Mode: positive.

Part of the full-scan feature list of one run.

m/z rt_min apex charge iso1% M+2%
656.023 1.57 3.9e1 - - -
407.012 1.57 3.9e1 - - -
689.998 1.57 3.7e1 - - -
128.050 1.57 3.6e1 - - -
495.465 1.57 3.1e1 - - -
408.018 1.57 2.6e1 - - -
956.973 1.57 2.5e1 - - -
207.509 1.57 2.4e1 - - -
130.044 1.58 7.0e1 - - -
928.016 1.58 6.2e1 1 82 -
460.019 1.58 5.6e1 - - -
637.033 1.58 5.5e1 - - -
706.009 1.58 5.5e1 - - -
394.004 1.58 5.2e1 - - -
465.964 1.58 5.0e1 - - -
499.957 1.58 5.0e1 - - -
453.846 1.58 4.9e1 - - -
853.058 1.58 4.8e1 - - -
478.003 1.58 4.3e1 - - -
408.999 1.58 4.1e1 - - -
438.049 1.58 3.8e1 - - -
249.965 1.58 3.4e1 - - -
707.995 1.58 3.4e1 - - -
691.002 1.58 3.3e1 - - -
736.035 1.58 3.2e1 - - -
639.862 1.58 3.2e1 - - -
637.865 1.58 3.1e1 - - -
333.921 1.58 2.7e1 - - -
1055.907 1.58 2.4e1 - - -
636.022 1.58 2.3e1 - - -
532.973 1.59 7.1e1 - - -
851.071 1.59 6.4e1 - - -
954.985 1.59 5.9e1 - - -
948.049 1.59 5.1e1 - - -
464.969 1.59 4.8e1 - - -
380.080 1.59 4.8e1 - - -
950.041 1.59 4.6e1 - - -
331.922 1.59 4.5e1 - - -
297.945 1.59 4.3e1 - - -
325.072 1.59 3.4e1 - - -
128.052 1.59 3.2e1 - - -
743.920 1.59 3.0e1 - - -
704.015 1.59 3.0e1 - - -
577.921 1.59 2.5e1 - - -
513.964 1.60 6.1e1 - - -
233.969 1.60 4.9e1 - - -
132.047 1.60 4.4e1 - - -
951.020 1.60 3.9e1 - - -
148.059 1.60 3.6e1 - - -
453.011 1.60 3.6e1 - - -
147.067 1.60 3.2e1 - - -
445.986 1.60 2.8e1 - - -
180.035 1.60 2.6e1 - - -
967.981 1.60 2.5e1 - - -
364.966 1.61 2.4e1 - - -
285.938 1.62 3.6e1 - - -
490.961 1.62 3.5e1 - - -
357.966 1.62 2.5e1 - - -
322.969 1.63 4.5e1 - - -
247.043 1.63 2.8e1 - - -
291.970 1.64 2.8e1 - - -
473.875 1.64 2.3e1 - - -
182.962 1.65 6.9e1 - - -
223.062 1.65 3.5e1 - - -
324.972 1.65 2.4e1 - - -
214.965 1.66 5.7e1 - - -
452.844 1.66 5.6e1 - - -
255.991 1.67 8.9e1 - - -
450.845 1.67 5.6e1 - - -
117.018 1.67 4.1e1 - - -
285.934 1.67 3.8e1 - - -
271.011 1.67 2.4e1 - - -
454.843 1.67 6.1e1 - - -
453.846 1.67 5.0e1 - - -
289.978 1.67 4.8e1 - - -
149.932 1.67 4.2e1 - - -
298.088 1.67 3.7e1 - - -
378.977 1.67 2.7e1 - - -
231.973 1.68 9.4e1 - - -
224.970 1.68 9.3e1 - - -
130.049 1.68 5.3e1 - - -
386.846 1.68 3.5e1 - - -
297.081 1.69 7.7e1 - - -
171.969 1.69 6.7e1 - - -
233.965 1.69 5.9e1 - - -
258.982 1.69 5.5e1 - - -
455.842 1.69 4.4e1 - - -
384.842 1.69 4.0e1 - - -
279.031 1.69 3.1e1 - - -
430.834 1.69 2.4e1 - - -
187.969 1.70 5.8e1 - - -
340.996 1.70 5.0e1 - - -
446.893 1.70 4.5e1 - - -
396.988 1.70 2.9e1 - - -
382.838 1.71 3.6e1 - - -
383.837 1.71 3.5e1 - - -
189.036 1.71 3.1e1 - - -
185.970 1.73 8.8e1 - - -
261.056 1.73 6.9e1 - - -
146.957 1.73 2.7e1 - - -
144.965 1.73 2.4e1 - - -
139.988 1.73 7.1e1 - - -
102.129 1.73 2.6e1 - - -
142.990 1.74 7.4e1 - - -
128.951 1.75 4.7e1 - - -
125.966 1.75 3.9e1 - - -
384.836 1.75 3.5e1 - - -
146.065 1.75 2.7e1 - - -
281.050 1.76 6.0e1 - - -
270.095 1.76 4.8e1 - - -
140.951 1.76 4.2e1 - - -
233.970 1.76 3.9e1 - - -
298.083 1.76 2.8e1 - - -
130.967 1.77 3.5e1 - - -
116.953 1.78 3.7e1 - - -
459.867 1.79 2.7e1 - - -
413.017 1.80 1.0e2 - - -
219.971 1.80 6.7e1 - - -
310.973 1.80 2.8e1 - - -
293.978 1.80 2.6e1 - - -
322.993 1.80 2.5e1 - - -
411.010 1.81 6.3e1 - - -
305.988 1.81 4.8e1 - - -
366.979 1.81 4.6e1 - - -
293.984 1.81 3.5e1 - - -
385.119 1.81 3.0e1 - - -
221.974 1.81 2.5e1 - - -
458.866 1.82 4.2e1 - - -
452.855 1.82 3.3e1 - - -
285.974 1.83 9.2e1 - - -
216.979 1.83 7.8e1 - - -
417.853 1.83 5.4e1 - - -
418.851 1.83 5.2e1 - - -
199.940 1.83 5.1e1 - - -
455.863 1.83 4.3e1 - - -
149.934 1.83 3.9e1 - - -
223.065 1.83 3.7e1 - - -
286.973 1.83 2.4e1 - - -
406.004 1.83 2.4e1 - - -
136.074 1.84 7.5e1 - - -
420.854 1.84 7.4e1 - - -
411.003 1.84 6.0e1 - - -
308.083 1.84 5.8e1 - - -
414.858 1.84 5.0e1 - - -
461.894 1.84 5.0e1 - - -
484.114 1.84 4.1e1 - - -
177.053 1.84 3.7e1 - - -
613.162 1.84 2.6e1 - - -
290.976 1.84 9.6e1 1 29 -
216.982 1.84 8.4e1 - - -
418.859 1.84 7.7e1 - - -
220.956 1.84 6.9e1 - - -
346.056 1.84 6.2e1 - - -
466.920 1.84 4.9e1 - - -
226.988 1.84 4.9e1 - - -
255.980 1.84 3.6e1 - - -
415.851 1.84 3.1e1 - - -
145.992 1.84 2.6e1 - - -
119.958 1.84 2.4e1 - - -
189.954 1.85 8.3e1 - - -
257.002 1.85 8.0e1 - - -
143.996 1.85 6.7e1 - - -
422.858 1.85 5.8e1 - - -
308.972 1.85 3.9e1 - - -
581.934 1.85 3.5e1 - - -
460.880 1.85 3.4e1 - - -
421.852 1.85 2.8e1 - - -
247.126 1.85 2.5e1 - - -
175.982 1.86 3.4e1 - - -
662.778 1.86 2.5e1 - - -
140.950 1.89 4.5e1 - - -
126.971 1.89 2.3e1 - - -
318.060 1.90 3.9e1 - - -
379.842 1.90 2.3e1 - - -
268.104 1.92 7.7e1 - - -
147.940 1.93 6.0e1 - - -
384.834 1.93 3.9e1 - - -
386.836 1.93 3.3e1 - - -
138.091 1.94 3.6e1 - - -
241.155 1.94 3.0e1 - - -
377.838 1.94 2.4e1 - - -
160.952 1.94 2.4e1 - - -
384.839 1.95 3.9e1 - - -
341.813 1.95 3.2e1 - - -
381.836 1.95 3.2e1 - - -
376.840 1.95 2.3e1 - - -
192.051 1.95 8.9e1 - - -
210.060 1.95 7.2e1 - - -
160.080 1.95 6.7e1 - - -
505.982 1.95 6.1e1 - - -
308.090 1.95 2.3e1 - - -
160.076 1.96 5.7e1 - - -
511.982 1.96 5.1e1 - - -
428.026 1.96 4.6e1 - - -
137.964 1.96 4.1e1 - - -
383.838 1.96 3.4e1 - - -
185.989 1.96 3.2e1 - - -
119.958 1.97 2.8e1 - - -
149.025 1.97 2.5e1 - - -
339.817 1.97 2.5e1 - - -
213.964 1.97 2.3e1 - - -
284.097 1.99 2.4e1 - - -
380.842 2.00 4.7e1 - - -
284.093 2.00 3.4e1 - - -
140.953 2.00 6.3e1 - - -
149.934 2.00 4.6e1 - - -
152.056 2.00 4.3e1 - - -
377.844 2.00 2.8e1 - - -
103.962 2.00 2.6e1 - - -
182.959 2.01 6.1e1 - - -
379.837 2.01 2.5e1 - - -
182.964 2.02 7.6e1 - - -
281.049 2.02 3.9e1 - - -
147.931 2.02 3.9e1 - - -
267.894 2.02 2.3e1 - - -
140.034 2.03 1.0e2 - - -
382.836 2.03 4.7e1 - - -
155.968 2.03 2.3e1 - - -
223.066 2.04 2.9e1 - - -
298.081 2.04 2.5e1 - - -
236.947 2.05 2.3e1 - - -
101.009 2.06 3.5e1 - - -
126.967 2.07 2.5e1 - - -
381.837 2.08 3.5e1 - - -
188.975 2.08 3.2e1 - - -
125.966 2.09 5.8e1 - - -
300.856 2.09 2.3e1 - - -
140.952 2.10 6.4e1 - - -
385.838 2.10 3.6e1 - - -
201.975 2.10 2.8e1 - - -
161.967 2.10 2.3e1 - - -
149.022 2.11 3.2e1 - - -
195.071 2.11 3.0e1 - - -
138.977 2.11 8.1e1 - - -
100.960 2.11 3.9e1 - - -
384.835 2.11 3.5e1 - - -
180.086 2.12 8.3e1 - - -
342.138 2.12 7.9e1 - - -
147.941 2.13 8.6e1 - - -
135.970 2.13 2.7e1 - - -
144.964 2.13 2.5e1 - - -
124.038 2.14 4.1e1 - - -
386.836 2.14 4.1e1 - - -
383.836 2.14 3.8e1 - - -
380.843 2.15 4.9e1 - - -
163.990 2.15 2.5e1 - - -
112.015 2.16 6.4e1 - - -
241.934 2.16 2.9e1 - - -
144.004 2.16 2.4e1 - - -
243.931 2.17 9.9e1 1 8 72
114.959 2.17 8.3e1 - - -
112.017 2.17 7.5e1 - - -
149.936 2.17 5.7e1 - - -
379.836 2.17 2.4e1 - - -
297.080 2.17 5.7e1 - - -
382.840 2.17 4.8e1 - - -
128.952 2.18 6.2e1 - - -
344.813 2.18 2.3e1 - - -
254.162 2.19 4.2e1 - - -
149.025 2.19 2.4e1 - - -
380.837 2.20 4.4e1 - - -
254.156 2.20 3.4e1 - - -
112.958 2.20 2.8e1 - - -
178.989 2.21 4.0e1 - - -
156.989 2.22 2.3e1 - - -
182.962 2.22 7.2e1 - - -
383.843 2.22 3.9e1 - - -
323.064 2.22 3.4e1 - - -
125.964 2.24 5.4e1 - - -
286.138 2.25 6.4e1 - - -
385.835 2.25 2.9e1 - - -
384.834 2.26 4.3e1 - - -
130.967 2.27 5.7e1 - - -
149.933 2.27 5.0e1 - - -
185.987 2.28 3.3e1 - - -
100.961 2.28 3.3e1 - - -
308.095 2.28 2.5e1 - - -
267.893 2.28 2.3e1 - - -
382.839 2.28 4.8e1 - - -
403.014 2.29 3.1e1 - - -
149.025 2.29 2.8e1 - - -
129.038 2.30 5.8e1 - - -
131.012 2.30 5.1e1 - - -
116.958 2.30 3.9e1 - - -
383.837 2.30 3.4e1 - - -
281.052 2.30 2.7e1 - - -
439.057 2.31 5.6e1 1 27 42
168.045 2.31 4.7e1 - - -
249.981 2.32 7.0e1 - - -
131.010 2.32 6.8e1 - - -
180.016 2.32 5.4e1 - - -
262.988 2.32 4.0e1 - - -
122.007 2.32 2.3e1 - - -
245.984 2.33 3.5e1 - - -
132.008 2.33 2.7e1 - - -
393.038 2.33 2.4e1 - - -
209.043 2.33 7.2e1 - - -
101.041 2.33 3.7e1 - - -
209.046 2.34 5.7e1 - - -
180.064 2.34 3.7e1 - - -
194.997 2.35 7.5e1 - - -
378.842 2.35 2.3e1 - - -
189.992 2.36 7.9e1 - - -
146.994 2.36 2.7e1 - - -
164.071 2.36 2.6e1 - - -
300.865 2.37 2.5e1 - - -
100.956 2.37 2.5e1 - - -
281.051 2.38 3.2e1 - - -
380.842 2.38 3.1e1 - - -
125.964 2.39 5.5e1 - - -
119.959 2.39 3.0e1 - - -
381.830 2.40 2.5e1 - - -
381.837 2.41 2.4e1 - - -
386.838 2.42 4.2e1 - - -
100.959 2.42 3.0e1 - - -
384.834 2.43 4.3e1 - - -
126.967 2.43 2.9e1 - - -
534.962 2.44 1.0e2 - - -
519.976 2.44 5.0e1 - - -
147.065 2.44 4.6e1 - - -
320.003 2.44 4.5e1 - - -
383.836 2.44 3.8e1 - - -
149.025 2.46 3.2e1 - - -
526.974 2.48 3.6e1 - - -
240.049 2.49 1.0e2 - - -
131.050 2.49 6.2e1 - - -
198.044 2.49 3.3e1 - - -
385.841 2.49 2.7e1 - - -
185.988 2.49 3.3e1 - - -
236.129 2.49 3.3e1 - - -
394.199 2.49 2.4e1 - - -
399.082 2.49 2.3e1 - - -
524.975 2.50 8.4e1 - - -
513.978 2.50 2.6e1 - - -
162.054 2.50 2.5e1 - - -
519.970 2.51 7.7e1 - - -
319.995 2.51 5.5e1 - - -
532.959 2.51 3.5e1 - - -
401.095 2.51 3.1e1 - - -
205.042 2.51 2.9e1 - - -
536.967 2.52 9.9e1 - - -
369.106 2.52 5.2e1 - - -
538.975 2.52 4.8e1 - - -
552.965 2.52 3.8e1 - - -
367.091 2.52 3.8e1 - - -
236.947 2.52 3.5e1 - - -
237.030 2.52 3.0e1 - - -
526.966 2.52 2.9e1 - - -
382.077 2.52 2.7e1 - - -
371.094 2.52 2.4e1 - - -
525.965 2.52 2.4e1 - - -
533.962 2.52 2.4e1 - - -
145.052 2.53 4.6e1 - - -
291.106 2.53 3.1e1 - - -
434.859 2.53 2.7e1 - - -
537.957 2.54 3.2e1 - - -
381.842 2.55 2.8e1 - - -
385.838 2.55 2.7e1 - - -
297.079 2.56 4.4e1 - - -
269.882 2.56 3.4e1 - - -
281.054 2.56 3.3e1 - - -
433.029 2.57 1.0e2 - - -
265.993 2.57 9.1e1 - - -
435.016 2.57 5.5e1 - - -
384.013 2.57 4.1e1 - - -
387.020 2.57 3.1e1 - - -
151.037 2.57 2.9e1 - - -
265.996 2.58 7.4e1 - - -
128.952 2.58 7.0e1 - - -
384.108 2.58 6.3e1 - - -
114.961 2.58 5.0e1 - - -
169.049 2.58 3.8e1 - - -
178.089 2.59 8.5e1 - - -
161.061 2.59 4.5e1 - - -
194.083 2.60 5.4e1 - - -
386.837 2.60 3.1e1 - - -
135.970 2.60 2.6e1 - - -
188.977 2.60 2.4e1 - - -
381.839 2.63 3.3e1 - - -
281.049 2.64 3.2e1 - - -
119.958 2.64 3.1e1 - - -
149.023 2.64 3.0e1 - - -
276.035 2.64 2.8e1 - - -
384.839 2.65 3.9e1 - - -
177.052 2.65 3.4e1 - - -
382.837 2.66 5.0e1 - - -
223.066 2.66 2.4e1 - - -
179.031 2.67 8.3e1 - - -
380.836 2.68 4.8e1 - - -
147.938 2.69 6.1e1 - - -
146.063 2.69 2.6e1 - - -
206.044 2.70 6.0e1 - - -
158.080 2.70 2.5e1 - - -
142.990 2.71 5.2e1 - - -
297.082 2.71 5.2e1 - - -
471.103 2.71 8.8e1 - - -
302.864 2.71 2.6e1 - - -
524.144 2.72 4.2e1 - - -
156.972 2.72 3.0e1 - - -
377.838 2.72 2.3e1 - - -
